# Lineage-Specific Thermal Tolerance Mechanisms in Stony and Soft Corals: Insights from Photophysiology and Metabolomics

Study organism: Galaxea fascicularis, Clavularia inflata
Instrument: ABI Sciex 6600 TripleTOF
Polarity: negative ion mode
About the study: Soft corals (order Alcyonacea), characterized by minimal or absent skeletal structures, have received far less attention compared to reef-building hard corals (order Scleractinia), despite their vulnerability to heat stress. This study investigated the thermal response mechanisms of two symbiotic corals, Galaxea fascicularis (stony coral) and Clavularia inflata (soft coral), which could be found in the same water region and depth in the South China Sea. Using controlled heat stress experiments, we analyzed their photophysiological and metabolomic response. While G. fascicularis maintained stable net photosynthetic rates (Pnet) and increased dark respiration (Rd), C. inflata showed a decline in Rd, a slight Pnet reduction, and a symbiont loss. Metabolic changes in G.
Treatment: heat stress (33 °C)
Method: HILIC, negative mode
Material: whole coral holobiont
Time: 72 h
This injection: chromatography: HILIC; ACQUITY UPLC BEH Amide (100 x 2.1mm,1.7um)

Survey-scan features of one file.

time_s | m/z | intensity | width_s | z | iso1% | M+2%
22 | 706.945 | 6.0e3 | 3 | - | - | -
22 | 672.984 | 5.5e3 | 4 | - | - | -
22 | 742.905 | 3.5e3 | 3 | - | - | -
22 | 311.099 | 2.8e3 | 3 | - | - | -
23 | 329.036 | 2.4e4 | 3 | - | - | -
23 | 357.033 | 2.2e4 | 3 | - | - | -
23 | 331.035 | 2.1e4 | 3 | - | - | -
23 | 351.053 | 1.7e4 | 3 | - | - | -
23 | 435.202 | 1.7e4 | 3 | - | - | -
23 | 470.904 | 1.7e4 | 3 | - | - | -
23 | 675.446 | 1.6e4 | 3 | 1 | 57 | -
23 | 435.041 | 1.6e4 | 3 | - | - | -
23 | 320.064 | 1.3e4 | 3 | - | - | -
23 | 689.108 | 1.3e4 | 4 | - | - | -
23 | 581.121 | 1.2e4 | 3 | - | - | -
23 | 803.063 | 1.1e4 | 3 | 1 | 56 | -
23 | 726.089 | 1.1e4 | 3 | - | - | -
23 | 691.107 | 1.1e4 | 4 | - | - | -
23 | 564.119 | 1.0e4 | 3 | - | - | -
23 | 319.064 | 1.0e4 | 3 | - | - | -
23 | 325.038 | 9.9e3 | 3 | - | - | -
23 | 334.981 | 9.6e3 | 3 | - | - | -
23 | 669.367 | 8.6e3 | 3 | - | - | -
23 | 529.148 | 8.4e3 | 3 | - | - | -
23 | 687.108 | 8.2e3 | 4 | - | - | -
23 | 671.366 | 7.5e3 | 3 | - | - | -
23 | 199.018 | 6.5e3 | 3 | - | - | -
23 | 359.055 | 5.5e3 | 3 | - | - | -
23 | 709.085 | 4.7e3 | 3 | - | - | -
23 | 79.957 | 3.4e3 | 6 | - | - | -
23 | 673.467 | 2.4e4 | 3 | - | - | -
23 | 460.104 | 2.3e4 | 3 | 1 | 25 | -
23 | 98.949 | 2.1e4 | 3 | - | - | -
23 | 444.072 | 1.9e4 | 3 | 1 | 31 | -
23 | 456.108 | 1.9e4 | 3 | - | - | -
23 | 294.119 | 1.8e4 | 2 | - | - | -
23 | 837.563 | 1.8e4 | 3 | - | - | -
23 | 603.458 | 1.7e4 | 3 | - | - | -
23 | 690.121 | 1.7e4 | 3 | - | - | -
23 | 715.479 | 1.6e4 | 3 | - | - | -
